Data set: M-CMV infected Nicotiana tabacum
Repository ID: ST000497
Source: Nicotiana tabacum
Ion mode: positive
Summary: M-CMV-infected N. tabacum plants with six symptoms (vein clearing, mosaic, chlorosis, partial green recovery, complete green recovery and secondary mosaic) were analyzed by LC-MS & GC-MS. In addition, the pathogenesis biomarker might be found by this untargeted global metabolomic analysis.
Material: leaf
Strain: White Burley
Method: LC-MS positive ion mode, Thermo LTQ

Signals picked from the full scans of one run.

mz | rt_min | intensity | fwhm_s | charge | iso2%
328.2 | 5.07 | 3.0e5 | 2 | 1 | -
275.2 | 5.08 | 5.8e5 | 2 | 1 | 7
626.2 | 5.08 | 1.5e5 | 2 | 1 | -
631.5 | 5.08 | 1.4e5 | 2 | 1 | 12
312.2 | 5.08 | 1.1e5 | 2 | - | -
337.3 | 5.12 | 6.1e5 | 1 | - | -
332.0 | 5.12 | 1.1e6 | 1 | 1 | 4
436.3 | 5.12 | 7.7e4 | 2 | - | -
441.4 | 5.12 | 7.4e4 | 2 | 1 | -
432.1 | 5.13 | 2.1e6 | 1 | 1 | 5
437.4 | 5.13 | 4.4e5 | 2 | 1 | 7
751.1 | 5.13 | 9.6e4 | 2 | - | -
294.0 | 5.13 | 9.0e4 | 2 | - | -
851.2 | 5.13 | 8.2e4 | 2 | 1 | -
248.1 | 5.14 | 1.9e5 | 2 | - | -
431.5 | 5.14 | 1.6e5 | 2 | - | -
758.3 | 5.14 | 8.0e4 | 1 | - | -
752.1 | 5.14 | 7.6e4 | 2 | - | -
303.2 | 5.14 | 2.2e5 | 2 | - | -
343.4 | 5.14 | 2.0e5 | 2 | 1 | -
338.2 | 5.14 | 1.8e5 | 3 | - | -
305.3 | 5.14 | 1.6e5 | 3 | 1 | -
652.3 | 5.14 | 1.3e5 | 3 | 1 | 20
657.5 | 5.14 | 1.2e5 | 2 | 1 | -
234.0 | 5.14 | 8.7e4 | 2 | - | -
339.3 | 5.14 | 7.8e4 | 3 | - | -
330.2 | 5.14 | 7.6e4 | 2 | - | -
617.4 | 5.16 | 7.5e4 | 2 | 1 | 16
645.4 | 5.16 | 9.5e5 | 2 | 1 | 8
640.2 | 5.16 | 9.1e5 | 2 | 1 | 7
639.5 | 5.16 | 1.1e5 | 2 | - | -
275.1 | 5.16 | 9.9e4 | 2 | 1 | -
287.3 | 5.19 | 2.2e5 | 2 | 1 | -
345.4 | 5.19 | 2.0e5 | 2 | - | -
328.2 | 5.19 | 1.9e5 | 2 | 1 | -
305.3 | 5.19 | 1.5e5 | 2 | - | -
333.4 | 5.19 | 1.0e5 | 3 | - | -
86.8 | 5.19 | 4.6e5 | 48 | - | -
294.3 | 5.20 | 9.4e4 | 2 | - | -
244.0 | 5.21 | 5.0e5 | 2 | 1 | -
687.4 | 5.21 | 2.8e5 | 2 | 1 | 9
249.2 | 5.21 | 1.1e5 | 2 | - | -
326.2 | 5.21 | 7.2e4 | 2 | - | -
96.0 | 5.22 | 8.1e5 | 4 | - | -
654.2 | 5.23 | 1.7e6 | 2 | 1 | 7
659.5 | 5.23 | 1.2e6 | 2 | 1 | -
727.1 | 5.23 | 8.7e4 | 2 | 1 | -
322.5 | 5.24 | 9.9e4 | 2 | - | -
324.4 | 5.24 | 8.0e6 | 2 | 1 | 3
346.4 | 5.24 | 1.2e6 | 2 | 1 | -
323.5 | 5.24 | 1.0e6 | 2 | - | -
647.2 | 5.24 | 7.0e5 | 2 | 1 | -
669.4 | 5.24 | 4.0e5 | 2 | 1 | -
345.4 | 5.24 | 2.3e5 | 3 | - | -
683.3 | 5.24 | 1.5e5 | 2 | 1 | 15
879.8 | 5.24 | 9.1e4 | 2 | - | -
661.4 | 5.25 | 1.9e5 | 2 | 1 | 17
682.4 | 5.25 | 1.5e5 | 2 | - | -
668.5 | 5.25 | 9.9e4 | 2 | - | -
296.3 | 5.26 | 2.3e5 | 2 | 1 | 4
607.5 | 5.26 | 1.4e5 | 5 | 1 | 14
235.2 | 5.26 | 1.2e5 | 1 | 1 | -
340.3 | 5.27 | 5.0e5 | 2 | 1 | 5
339.5 | 5.27 | 4.2e5 | 4 | - | -
360.5 | 5.27 | 3.5e5 | 5 | - | -
701.5 | 5.27 | 1.7e5 | 3 | 1 | 21
696.2 | 5.27 | 1.2e5 | 2 | - | -
338.4 | 5.28 | 9.8e5 | 4 | - | -
355.2 | 5.28 | 2.3e5 | 3 | 1 | -
249.3 | 5.28 | 1.1e5 | 2 | 1 | -
674.7 | 5.28 | 7.8e4 | 4 | - | -
697.1 | 5.29 | 3.7e5 | 3 | 1 | -
675.4 | 5.29 | 3.3e5 | 3 | 1 | 11
360.2 | 5.30 | 1.2e6 | 2 | 1 | 3
365.3 | 5.30 | 4.5e5 | 2 | 1 | -
359.5 | 5.30 | 1.1e5 | 2 | - | -
679.6 | 5.30 | 7.5e4 | 1 | 1 | -
343.1 | 5.30 | 7.2e4 | 2 | - | -
287.3 | 5.31 | 1.5e5 | 2 | - | -
638.1 | 5.32 | 7.8e4 | 2 | 1 | -
279.2 | 5.32 | 6.2e6 | 3 | 1 | 2
579.0 | 5.32 | 1.7e6 | 3 | 1 | 8
573.5 | 5.32 | 1.4e6 | 2 | - | -
301.2 | 5.32 | 1.2e6 | 3 | 1 | -
295.7 | 5.32 | 8.6e5 | 3 | 1 | 2
574.9 | 5.32 | 2.2e5 | 3 | 1 | -
578.3 | 5.32 | 1.6e5 | 3 | - | -
509.5 | 5.32 | 1.0e5 | 1 | 1 | 12
504.1 | 5.32 | 9.8e4 | 1 | - | -
324.2 | 5.34 | 1.2e5 | 2 | - | -
329.4 | 5.34 | 9.3e4 | 3 | - | -
399.3 | 5.36 | 1.4e5 | 2 | 1 | 6
95.7 | 5.37 | 2.2e5 | 2 | - | -
423.3 | 5.37 | 1.3e5 | 3 | 1 | -
404.2 | 5.38 | 2.2e5 | 3 | 1 | 7
409.5 | 5.38 | 1.1e5 | 3 | 1 | -
699.7 | 5.39 | 1.5e5 | 2 | - | -
288.4 | 5.39 | 1.2e5 | 2 | - | -
310.2 | 5.39 | 8.5e4 | 2 | - | -
694.2 | 5.39 | 8.1e4 | 3 | 1 | -
290.3 | 5.40 | 1.1e6 | 2 | 1 | 2
965.8 | 5.40 | 1.2e5 | 7 | 1 | 25
295.3 | 5.40 | 1.2e5 | 3 | - | -
289.3 | 5.41 | 2.8e6 | 2 | - | -
635.1 | 5.41 | 1.6e6 | 2 | 1 | -
329.4 | 5.41 | 1.2e6 | 2 | 1 | 3
559.6 | 5.41 | 2.7e5 | 3 | 1 | -
303.4 | 5.41 | 2.4e5 | 3 | - | -
577.4 | 5.41 | 1.6e5 | 2 | 1 | 12
880.3 | 5.41 | 8.6e4 | 4 | 1 | -
271.3 | 5.42 | 8.7e5 | 2 | 1 | 12
632.4 | 5.42 | 9.7e4 | 5 | - | -
396.8 | 5.42 | 7.9e4 | 2 | - | -
324.0 | 5.43 | 2.7e6 | 1 | 1 | 3
96.1 | 5.43 | 4.6e5 | 4 | - | -
479.8 | 5.43 | 7.8e4 | 2 | - | -
304.2 | 5.43 | 1.5e6 | 2 | 1 | 25
309.3 | 5.43 | 2.2e5 | 2 | 1 | -
287.1 | 5.44 | 9.0e4 | 2 | - | -
932.4 | 5.45 | 1.0e5 | 4 | 1 | 19
95.8 | 5.45 | 1.7e5 | 3 | - | -
937.8 | 5.46 | 2.6e5 | 4 | 1 | -
268.2 | 5.47 | 1.1e5 | 2 | 1 | -
316.2 | 5.48 | 1.3e5 | 2 | 1 | -
322.6 | 5.48 | 8.5e4 | 2 | - | -
321.4 | 5.48 | 7.8e4 | 2 | - | -
289.3 | 5.49 | 2.0e6 | 2 | 1 | 2
635.2 | 5.49 | 1.2e6 | 2 | 1 | -
306.1 | 5.49 | 1.2e6 | 2 | 1 | 4
329.4 | 5.49 | 1.1e6 | 2 | 1 | 3
271.3 | 5.49 | 7.6e5 | 2 | 1 | -
324.0 | 5.49 | 4.0e5 | 1 | 1 | -
305.5 | 5.49 | 2.1e5 | 2 | - | -
559.5 | 5.49 | 1.7e5 | 2 | - | -
303.3 | 5.49 | 1.3e5 | 2 | - | -
577.5 | 5.49 | 8.9e4 | 4 | - | -
323.4 | 5.49 | 7.7e4 | 5 | - | -
799.8 | 5.50 | 1.5e5 | 3 | 1 | 19
318.3 | 5.51 | 9.0e4 | 5 | 1 | -
379.2 | 5.52 | 2.6e5 | 2 | 1 | 7
445.5 | 5.52 | 2.0e5 | 2 | 1 | -
780.7 | 5.52 | 1.7e5 | 3 | 1 | 25
423.3 | 5.53 | 5.0e5 | 2 | 1 | 6
758.7 | 5.53 | 3.0e5 | 5 | 1 | 24
324.1 | 5.53 | 2.3e5 | 1 | 1 | 14
440.0 | 5.53 | 1.1e5 | 3 | - | -
329.4 | 5.53 | 9.5e4 | 2 | - | -
480.1 | 5.53 | 7.2e4 | 3 | - | -
96.0 | 5.54 | 2.7e5 | 10 | - | -
769.7 | 5.54 | 1.5e6 | 4 | 1 | 14
764.4 | 5.55 | 1.5e6 | 3 | 1 | 13
763.7 | 5.55 | 2.5e5 | 3 | - | -
585.7 | 5.55 | 8.3e4 | 2 | 1 | 11
885.7 | 5.57 | 1.8e5 | 9 | 1 | -
758.3 | 5.59 | 1.3e5 | 3 | 1 | -
907.7 | 5.59 | 9.7e4 | 5 | - | -
721.8 | 5.60 | 7.2e4 | 4 | 1 | -
332.2 | 5.61 | 1.9e5 | 2 | 1 | 6
893.7 | 5.62 | 2.3e5 | 4 | 1 | 23
908.7 | 5.62 | 8.4e4 | 4 | 1 | -
872.8 | 5.63 | 9.1e5 | 14 | - | -
874.8 | 5.63 | 8.1e4 | 14 | 1 | -
954.5 | 5.65 | 1.2e6 | 3 | 1 | 17
959.8 | 5.66 | 2.5e6 | 3 | 1 | 18
953.8 | 5.66 | 2.2e5 | 3 | - | -
444.3 | 5.66 | 1.6e5 | 3 | 1 | 6
536.2 | 5.68 | 2.1e5 | 3 | 1 | -
538.2 | 5.68 | 7.2e4 | 3 | 1 | 19
792.4 | 5.68 | 7.7e4 | 3 | 1 | -
797.8 | 5.69 | 1.4e5 | 3 | 1 | 21
873.8 | 5.72 | 2.8e5 | 15 | - | -
893.7 | 5.72 | 2.6e5 | 6 | 1 | 21
910.7 | 5.72 | 7.4e4 | 5 | 1 | -
871.8 | 5.73 | 1.5e6 | 15 | - | -
699.8 | 5.73 | 1.7e5 | 18 | - | -
306.1 | 5.73 | 1.6e5 | 3 | 1 | 5
887.8 | 5.73 | 1.1e5 | 16 | 1 | 24
915.9 | 5.73 | 1.0e5 | 3 | 1 | 28
684.2 | 5.74 | 1.2e5 | 4 | - | -
685.2 | 5.74 | 8.7e4 | 3 | 1 | -
777.8 | 5.76 | 2.6e5 | 5 | 1 | -
347.6 | 5.77 | 7.4e4 | 2 | - | -
348.2 | 5.78 | 4.6e5 | 2 | 1 | -
353.4 | 5.78 | 3.2e5 | 2 | 1 | 4
683.0 | 5.78 | 1.7e5 | 1 | - | -
772.4 | 5.78 | 1.1e5 | 5 | - | -
797.8 | 5.78 | 8.2e4 | 3 | 1 | -
779.8 | 5.82 | 9.0e4 | 9 | 1 | 18
340.6 | 5.82 | 8.9e4 | 3 | 1 | -
95.5 | 5.83 | 7.4e4 | 5 | - | -
941.9 | 5.83 | 1.5e5 | 5 | 1 | -
935.9 | 5.84 | 7.8e4 | 5 | - | -
766.4 | 5.85 | 2.8e5 | 3 | 1 | 14
771.7 | 5.86 | 5.9e5 | 3 | 1 | 14
429.5 | 5.86 | 1.6e5 | 3 | 1 | 9
778.7 | 5.88 | 1.5e5 | 3 | - | -
803.8 | 5.91 | 1.5e5 | 5 | 1 | 26
705.8 | 5.92 | 7.6e4 | 17 | 1 | -
95.6 | 5.93 | 8.5e4 | 9 | - | -
700.5 | 5.96 | 6.5e5 | 19 | - | -
